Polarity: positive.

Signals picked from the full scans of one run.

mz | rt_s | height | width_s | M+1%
623.958 | 245 | 2.1e4 | 1 | -
628.761 | 245 | 1.7e4 | 1 | -
783.979 | 245 | 5.8e4 | 2 | 89
528.992 | 245 | 5.5e4 | 2 | 102
623.564 | 245 | 5.0e4 | 2 | -
528.664 | 245 | 4.6e4 | 2 | -
629.995 | 245 | 4.4e4 | 2 | -
527.512 | 245 | 4.3e4 | 2 | -
621.189 | 245 | 4.3e4 | 2 | -
536.825 | 245 | 3.9e4 | 2 | -
529.811 | 245 | 3.9e4 | 2 | -
615.777 | 245 | 3.8e4 | 1 | -
525.328 | 245 | 3.8e4 | 1 | -
526.322 | 245 | 3.7e4 | 2 | 64
527.673 | 245 | 3.6e4 | 2 | -
642.773 | 245 | 3.2e4 | 2 | -
627.766 | 245 | 2.9e4 | 2 | -
631.966 | 245 | 2.4e4 | 2 | -
633.970 | 245 | 2.4e4 | 2 | -
539.812 | 245 | 2.2e4 | 2 | -
524.509 | 245 | 2.0e4 | 1 | -
525.160 | 245 | 1.9e4 | 2 | -
785.958 | 245 | 1.8e4 | 1 | -
758.459 | 245 | 1.7e4 | 2 | -
519.799 | 245 | 1.3e4 | 1 | -
535.016 | 246 | 5.7e4 | 2 | -
795.727 | 246 | 5.4e4 | 2 | -
534.845 | 246 | 4.8e4 | 2 | -
540.331 | 246 | 4.6e4 | 2 | -
632.569 | 246 | 4.2e4 | 2 | -
632.167 | 246 | 4.2e4 | 2 | -
635.372 | 246 | 4.0e4 | 3 | 50
532.012 | 246 | 3.7e4 | 2 | -
644.372 | 246 | 3.3e4 | 2 | -
529.984 | 246 | 3.2e4 | 2 | -
644.175 | 246 | 3.1e4 | 2 | -
798.205 | 246 | 3.1e4 | 2 | -
640.772 | 246 | 3.0e4 | 2 | -
636.567 | 246 | 2.9e4 | 2 | -
533.823 | 246 | 2.7e4 | 2 | -
520.656 | 246 | 2.5e4 | 2 | -
651.576 | 246 | 2.1e4 | 1 | -
532.661 | 246 | 6.0e4 | 2 | -
640.974 | 246 | 5.7e4 | 2 | 52
543.339 | 246 | 5.7e4 | 2 | -
649.978 | 246 | 5.7e4 | 2 | 65
644.590 | 246 | 5.7e4 | 2 | -
805.994 | 246 | 5.6e4 | 2 | -
641.173 | 246 | 5.4e4 | 1 | -
806.733 | 246 | 5.4e4 | 2 | -
540.996 | 246 | 5.4e4 | 2 | -
641.373 | 246 | 5.3e4 | 2 | 63
544.494 | 246 | 5.1e4 | 2 | 103
536.013 | 246 | 4.6e4 | 2 | -
539.519 | 246 | 4.0e4 | 1 | -
642.576 | 246 | 3.8e4 | 2 | -
806.484 | 246 | 3.3e4 | 2 | 132
540.814 | 246 | 3.2e4 | 2 | 74
537.663 | 246 | 3.2e4 | 2 | -
539.169 | 246 | 3.2e4 | 2 | -
643.173 | 246 | 3.0e4 | 1 | -
650.380 | 246 | 3.0e4 | 2 | -
652.982 | 246 | 2.9e4 | 2 | -
641.576 | 246 | 2.9e4 | 1 | -
798.471 | 246 | 2.8e4 | 2 | -
637.173 | 246 | 2.7e4 | 1 | -
653.782 | 246 | 2.6e4 | 1 | -
644.975 | 246 | 1.9e4 | 2 | -
542.520 | 246 | 6.0e4 | 2 | -
652.609 | 246 | 5.1e4 | 1 | -
638.804 | 246 | 5.1e4 | 2 | -
542.021 | 246 | 4.9e4 | 2 | -
645.578 | 246 | 4.9e4 | 2 | -
647.607 | 246 | 4.9e4 | 3 | -
649.775 | 246 | 4.7e4 | 2 | 47
650.177 | 246 | 4.3e4 | 2 | -
542.668 | 246 | 4.3e4 | 2 | -
660.985 | 246 | 3.7e4 | 2 | -
653.180 | 246 | 3.6e4 | 2 | -
817.488 | 246 | 3.6e4 | 2 | 120
554.321 | 246 | 3.4e4 | 2 | -
645.374 | 246 | 3.1e4 | 2 | -
550.820 | 246 | 3.1e4 | 2 | -
660.785 | 246 | 3.0e4 | 2 | -
541.662 | 246 | 2.9e4 | 1 | -
660.586 | 246 | 2.7e4 | 2 | -
555.319 | 246 | 2.7e4 | 2 | -
810.999 | 246 | 2.4e4 | 2 | 107
661.785 | 246 | 2.4e4 | 1 | -
660.381 | 246 | 2.0e4 | 1 | -
658.784 | 247 | 6.0e4 | 2 | -
558.844 | 247 | 5.7e4 | 2 | -
551.507 | 247 | 5.4e4 | 1 | -
549.346 | 247 | 5.4e4 | 2 | 155
558.184 | 247 | 5.3e4 | 2 | -
658.982 | 247 | 4.7e4 | 2 | -
551.819 | 247 | 4.7e4 | 2 | -
817.742 | 247 | 4.6e4 | 2 | -
658.583 | 247 | 4.5e4 | 2 | -
546.521 | 247 | 3.9e4 | 2 | 87
